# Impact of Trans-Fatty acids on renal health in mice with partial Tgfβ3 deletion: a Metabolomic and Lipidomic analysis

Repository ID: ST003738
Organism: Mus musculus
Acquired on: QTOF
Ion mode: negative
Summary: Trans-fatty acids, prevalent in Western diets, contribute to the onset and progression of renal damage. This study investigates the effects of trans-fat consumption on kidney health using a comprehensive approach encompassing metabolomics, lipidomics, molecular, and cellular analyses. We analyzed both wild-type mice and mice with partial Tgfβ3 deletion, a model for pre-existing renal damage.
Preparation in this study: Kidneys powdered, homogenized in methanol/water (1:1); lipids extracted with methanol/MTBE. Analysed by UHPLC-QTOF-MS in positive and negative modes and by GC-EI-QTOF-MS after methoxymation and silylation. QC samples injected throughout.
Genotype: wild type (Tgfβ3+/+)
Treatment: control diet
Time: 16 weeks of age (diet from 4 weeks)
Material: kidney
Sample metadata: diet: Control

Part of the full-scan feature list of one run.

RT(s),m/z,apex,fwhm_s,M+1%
1362,305.911,1.2e3,27,-
1362,484.818,1.1e3,29,-
1362,542.823,1.1e3,31,-
1362,201.894,1.0e3,32,-
1363,258.982,1.6e3,61,-
1363,422.971,1.1e3,21,-
1364,335.862,1.7e3,592,-
1364,56.944,1.5e3,140,-
1365,231.989,3.3e3,107,-
1365,296.991,2.1e3,236,-
1365,550.973,2.0e3,128,-
1365,562.971,1.7e3,115,-
1365,267.934,1.5e3,747,-
1365,404.978,1.3e3,78,-
1365,116.928,1.3e3,69,-
1365,706.958,1.1e3,50,-
1365,610.974,1.1e3,28,-
1366,394.976,3.3e3,81,-
1366,650.966,2.6e3,125,-
1366,700.962,2.3e3,185,-
1366,344.979,1.9e3,96,-
1366,303.861,1.5e3,344,-
1366,289.935,1.2e3,83,-
1367,168.989,3.5e3,114,-
1367,592.964,3.0e3,81,-
1367,626.970,1.5e3,116,-
1367,624.962,1.4e3,58,-
1367,500.976,1.3e3,68,-
1367,1349.224,1.1e3,42,-
1368,202.936,2.2e3,75,-
1368,794.622,1.9e3,10,-
1368,576.973,1.8e3,69,-
1368,672.956,1.1e3,17,-
1368,281.952,1.1e3,31,-
1368,221.025,1.1e3,35,-
1368,710.968,1.1e3,15,-
1369,278.987,3.1e3,102,-
1369,600.970,2.5e3,113,-
1369,254.986,1.9e3,95,-
1369,489.827,1.2e3,14,-
1370,444.973,3.9e3,117,-
1370,328.982,2.6e3,120,-
1370,248.882,2.0e3,228,-
1370,462.979,1.3e3,54,-
1370,354.980,1.3e3,100,-
1370,840.953,1.1e3,20,-
1370,74.954,1.0e3,5,-
1371,595.966,2.4e3,107,-
1371,662.963,1.7e3,140,-
1371,208.984,1.6e3,148,-
1371,657.747,1.2e3,120,-
1371,312.172,1.2e3,20,-
1371,374.986,1.2e3,28,-
1371,722.953,1.1e3,29,-
1372,1347.228,1.3e3,99,95
1372,756.955,1.2e3,49,-
1372,574.968,1.1e3,18,-
1373,674.956,1.6e3,143,-
1373,191.001,1.5e3,416,-
1373,337.867,1.3e3,20,-
1373,746.965,1.1e3,53,-
1374,121.029,1.2e3,57,-
1375,102.975,2.8e3,6,-
1375,404.852,1.9e3,172,-
1375,157.931,1.2e3,11,-
1376,462.978,1.2e3,11,-
1376,451.969,1.2e3,64,-
1377,695.959,3.8e3,115,-
1377,218.985,2.0e3,198,-
1377,444.011,1.3e3,95,-
1377,207.833,1.1e3,21,-
1378,203.941,1.1e3,19,-
1379,264.998,1.2e3,42,-
1380,270.978,1.1e3,14,-
1380,1026.125,1.0e3,52,-
1381,652.080,1.2e3,35,-
1381,686.756,1.2e3,122,-
1381,670.030,1.2e3,62,-
1381,128.932,1.1e3,10,-
1382,172.991,1.8e3,114,-
1382,726.963,1.7e3,106,-
1383,366.906,3.2e3,726,-
1383,260.864,1.2e3,66,-
1383,148.939,1.1e3,8,-
1383,84.939,1.0e3,44,-
1384,295.988,1.5e3,10,-
1384,392.882,1.3e3,22,-
1384,254.987,1.1e3,39,-
1384,824.947,1.1e3,13,-
1384,352.924,1.1e3,47,-
1385,560.978,1.0e3,10,-
1386,172.880,1.1e3,14,-
1386,96.939,1.1e3,39,-
1386,205.985,1.1e3,49,-
1387,219.871,1.2e3,66,-
1387,341.108,1.1e3,8,-
1388,236.928,1.6e3,53,-
1390,525.772,1.1e3,20,-
1390,470.837,1.1e3,53,-
1391,233.945,1.5e3,45,-
1391,656.032,1.2e3,84,-
1391,474.192,1.1e3,5,-
1392,724.952,1.5e3,366,-
1392,291.883,1.3e3,82,-
1393,56.964,1.5e3,251,-
1394,681.960,2.8e3,152,-
1394,295.991,1.7e3,31,-
1394,203.940,1.3e3,10,-
1394,494.867,1.2e3,6,-
1395,239.949,1.4e3,5,-
1395,365.890,1.0e3,6,-
1396,334.873,1.0e3,16,-
1397,70.999,1.3e3,27,-
1398,465.919,1.3e3,49,-
1398,166.866,1.1e3,5,-
1399,110.979,1.6e3,84,-
1399,449.971,1.3e3,80,-
1399,117.936,1.2e3,166,-
1399,342.846,1.2e3,9,-
1400,276.896,1.2e3,26,-
1400,1037.155,1.0e3,38,-
1401,264.868,1.0e3,12,-
1402,818.071,1.1e3,16,-
1403,233.945,1.4e3,39,-
1403,293.877,1.1e3,76,-
1403,732.047,1.0e3,67,-
1404,342.851,1.6e3,5,-
1404,444.009,1.3e3,19,-
1404,484.817,1.1e3,7,-
1405,203.890,1.1e3,10,-
1406,116.928,1.3e3,16,-
1406,413.001,1.1e3,37,-
1406,756.745,1.1e3,19,-
1406,372.899,1.1e3,28,-
1407,889.117,1.1e3,120,-
1407,124.933,1.0e3,13,-
1408,421.840,2.1e3,713,-
1408,236.950,1.7e3,9,-
1408,384.862,1.2e3,61,-
1408,301.932,1.1e3,69,-
1409,342.845,1.4e3,12,-
1409,439.814,1.2e3,23,-
1409,341.109,1.1e3,61,-
1409,354.857,1.1e3,42,-
1410,272.866,1.8e3,471,-
1410,276.900,1.4e3,20,-
1410,225.915,1.2e3,44,-
1411,188.946,2.0e3,41,-
1411,172.880,1.4e3,14,-
1411,484.821,1.2e3,29,-
1412,525.772,1.0e3,29,-
1413,573.789,1.4e3,654,-
1413,592.835,1.1e3,15,-
1413,548.799,1.1e3,23,-
1414,466.822,1.4e3,14,-
1414,963.136,1.1e3,65,-
1414,166.922,1.1e3,15,-
1414,330.895,1.0e3,15,-
1415,670.782,1.0e3,13,-
1415,169.928,1.0e3,10,-
1415,393.171,1.0e3,18,-
1415,816.094,1.0e3,77,-
1416,219.951,1.9e3,30,-
1416,367.900,1.2e3,12,-
1416,880.085,1.1e3,82,-
1417,534.807,1.0e3,31,-
1419,731.050,1.1e3,20,-
1419,439.812,1.1e3,17,-
1420,116.986,1.1e3,30,-
1420,682.056,1.0e3,49,-
1421,239.947,1.1e3,26,-
1424,480.813,1.5e3,548,-
1424,670.777,1.2e3,84,-
1425,418.847,1.3e3,647,-
1425,121.030,1.2e3,21,-
1426,874.135,1.2e3,96,-
1427,295.990,1.7e3,21,-
1427,330.895,1.1e3,35,-
1431,952.106,1.2e3,98,-
1432,806.065,1.2e3,78,-
1434,404.852,1.6e3,54,-
1434,268.896,1.1e3,30,-
1435,201.893,1.2e3,48,-
1437,166.922,1.1e3,62,-
1438,250.941,1.0e3,9,-
1439,312.172,1.2e3,98,-
1440,290.931,1.1e3,10,-
1442,262.911,1.1e3,26,-
1443,96.939,1.3e3,193,-
1444,233.940,1.1e3,7,-
1445,476.830,1.5e3,409,-
1445,384.935,1.2e3,99,-
1445,205.985,1.1e3,60,-
1446,236.928,1.2e3,44,-
1446,121.029,1.2e3,47,-
1446,556.814,1.0e3,53,-
1448,321.893,1.5e3,110,-
1448,148.945,1.3e3,40,-
1448,84.939,1.2e3,49,-
1448,151.895,1.1e3,85,-
1448,337.866,1.1e3,12,-
1450,166.866,1.1e3,79,-
1450,219.872,1.1e3,7,-
1450,439.813,1.1e3,8,-
1451,291.884,1.3e3,13,-
1451,604.797,1.0e3,48,-
1452,542.823,1.2e3,142,-
1452,365.889,1.1e3,57,-
1453,236.947,1.3e3,20,-
1454,774.948,1.5e3,592,-
1454,342.850,1.4e3,46,-
1455,260.864,1.3e3,85,-
1455,154.992,1.0e3,13,-
1457,89.919,1.1e3,19,-
1460,301.932,1.1e3,23,-
1462,404.851,1.7e3,153,-
1462,219.871,1.1e3,25,-
1463,295.989,1.5e3,67,-
1463,489.826,1.3e3,84,-
1463,225.915,1.2e3,68,-
1463,233.939,1.1e3,13,-
1464,102.975,3.2e3,32,-
1464,310.966,1.7e3,9,-
1464,378.980,1.2e3,23,-
1464,521.990,1.2e3,11,-
1464,412.999,1.1e3,9,-
1464,352.924,1.1e3,32,-
1464,372.899,1.1e3,65,-
1464,412.893,1.0e3,13,-
1465,116.928,1.2e3,69,-
1466,248.883,1.6e3,11,-
1466,342.848,1.3e3,27,-
1466,236.947,1.3e3,65,-
1466,337.868,1.2e3,18,-
1466,534.807,1.1e3,10,-
1468,170.988,1.1e3,47,-
1470,676.792,1.4e3,340,-
1470,148.941,1.3e3,6,-
1470,407.860,1.1e3,10,-
1471,164.837,1.1e3,44,-
1471,474.191,1.1e3,17,-
1472,233.944,1.4e3,36,-
1472,330.895,1.1e3,13,-
1473,806.956,1.1e3,9,-
1474,556.812,1.0e3,31,-
1475,61.989,1.3e3,25,-
1476,236.928,1.4e3,24,-
1476,756.742,1.0e3,19,-
1477,362.943,1.1e3,21,-
1477,269.131,1.1e3,26,-
1478,68.996,1.4e3,434,-
1479,452.848,1.0e3,46,-
1480,439.814,1.1e3,28,-
1480,804.069,1.1e3,12,-
1481,178.911,1.1e3,46,-
1483,447.974,1.6e3,11,-
1483,248.884,1.6e3,14,-
1483,384.862,1.4e3,516,-
1483,305.912,1.2e3,70,-
1483,351.906,1.1e3,79,-
1483,129.976,1.1e3,22,-
1484,219.962,2.0e3,17,-
1484,878.085,1.2e3,14,-
1485,321.892,1.4e3,75,-
1485,521.991,1.1e3,6,-
1485,184.921,1.1e3,80,-
1486,460.000,1.2e3,16,-
1487,102.975,2.9e3,22,-
1489,511.822,1.5e3,674,-
1489,354.980,1.1e3,92,-
1489,217.952,1.1e3,69,-
1489,200.986,1.0e3,31,-
1490,342.852,1.4e3,10,-
1490,89.918,1.3e3,195,-
1490,293.878,1.1e3,20,-
1491,268.897,1.1e3,46,-
1493,323.897,1.2e3,14,-
1493,592.835,1.2e3,119,-
1494,294.953,1.1e3,126,-
1494,474.192,1.1e3,83,-
1495,122.931,2.6e3,685,-
1495,233.942,1.4e3,11,-
1495,291.883,1.3e3,56,-
1495,470.835,1.1e3,108,-
1496,342.847,1.4e3,16,-
1496,439.817,1.1e3,12,-
1496,219.870,1.0e3,39,-
1497,219.951,2.1e3,39,-
1497,330.895,1.2e3,58,-
1498,250.941,1.3e3,56,-
1501,337.868,1.1e3,21,-
1502,225.897,1.4e3,129,-
1503,447.974,1.1e3,11,-
1503,243.890,1.1e3,150,-
1504,533.020,1.3e3,13,-
1504,478.823,1.2e3,24,-
1505,373.954,3.8e3,12,31
1505,86.954,2.9e3,810,-
1505,459.001,1.7e3,14,-
1505,355.029,1.4e3,8,-
1506,328.956,1.7e3,15,-
1506,681.058,1.3e3,14,-
1507,458.861,1.0e3,9,-
1508,151.894,1.2e3,43,-
1508,367.901,1.1e3,33,-
1509,324.890,2.8e3,484,-
1509,545.969,1.1e3,32,-
1510,995.939,2.0e3,713,-
1510,473.283,1.2e3,115,-
1511,157.931,1.1e3,89,-
1512,608.806,1.5e3,243,-
1512,776.959,1.4e3,355,-
1512,440.886,1.4e3,221,-
1512,276.898,1.4e3,38,-
1513,236.929,1.4e3,20,-
1513,365.889,1.3e3,143,-
1513,165.041,1.2e3,37,-
1513,874.941,1.2e3,74,-
1513,462.978,1.1e3,94,-
1513,686.758,1.1e3,64,-
1513,674.956,1.0e3,159,-
1513,604.798,1.0e3,185,-
1514,233.944,1.5e3,12,-
1514,602.792,1.4e3,353,-
1515,826.956,1.2e3,241,-
1516,576.973,1.0e3,21,-
1516,424.983,1.0e3,8,-
1517,426.969,2.3e3,247,-
1517,147.893,1.0e3,36,-
1517,266.151,1.0e3,34,-
1518,170.988,1.3e3,96,-
1518,276.895,1.3e3,14,-
1518,269.131,1.1e3,19,-
1519,235.999,2.4e3,753,-
1519,312.172,1.3e3,156,-
1519,154.991,1.2e3,98,-
1519,556.813,1.1e3,65,-
1521,200.940,2.0e3,224,-
1522,258.982,1.1e3,34,-
1523,295.989,1.2e3,40,-
1523,256.935,1.0e3,10,-
1524,254.935,1.9e3,17,-
1524,233.942,1.3e3,9,-
1524,166.866,1.2e3,47,-
1524,666.061,1.2e3,12,-
1524,378.981,1.1e3,73,-
1525,533.020,1.1e3,10,-
1525,337.868,1.0e3,33,-
1526,129.976,1.3e3,90,-
1526,412.894,1.1e3,15,-
1526,681.058,1.0e3,11,-
1526,607.039,1.0e3,14,-
1527,373.954,3.4e3,12,27
1527,328.955,1.4e3,12,-
1527,291.884,1.2e3,69,-
1528,188.946,2.0e3,6,-
1528,355.028,1.3e3,10,-
1529,270.979,1.1e3,21,-
1530,246.936,1.1e3,64,-
1531,110.979,2.1e3,22,-
1531,579.807,1.1e3,15,-
1531,305.913,1.0e3,48,-
1532,57.951,3.7e3,733,-
1533,61.989,1.1e3,13,-
1534,144.958,2.7e3,742,-
1534,474.981,1.1e3,13,-
1535,152.900,1.8e3,548,-
1535,612.966,1.4e3,241,-
1535,116.986,1.3e3,47,-
1535,657.747,1.2e3,201,-
1536,233.939,1.2e3,10,-
1536,831.950,1.1e3,10,-
1537,143.937,2.3e3,306,-
1537,114.949,2.1e3,465,-
1537,276.899,1.5e3,46,-
1537,304.983,1.4e3,194,-
1537,762.955,1.3e3,189,-
1537,116.928,1.1e3,23,-
1538,305.863,2.6e3,90,-
1538,164.837,1.4e3,220,-
1538,165.041,1.1e3,14,-
1538,626.969,1.1e3,137,-
1538,84.939,1.1e3,15,-
1539,250.941,1.2e3,13,-
1540,560.978,1.2e3,62,-
1540,148.946,1.0e3,21,-
1542,318.891,1.1e3,74,-
1543,353.202,1.5e3,623,-
1543,339.987,1.4e3,7,-
1544,94.917,2.9e3,781,-
1544,151.894,1.0e3,24,-
1545,118.980,2.6e3,759,-
1546,219.951,2.0e3,32,-
1546,328.956,1.7e3,14,-
1546,321.893,1.6e3,48,-
1546,344.979,1.2e3,196,-
1546,681.058,1.1e3,17,-
1547,233.944,1.5e3,9,-
1547,828.094,1.0e3,73,-
1548,203.890,1.3e3,115,-
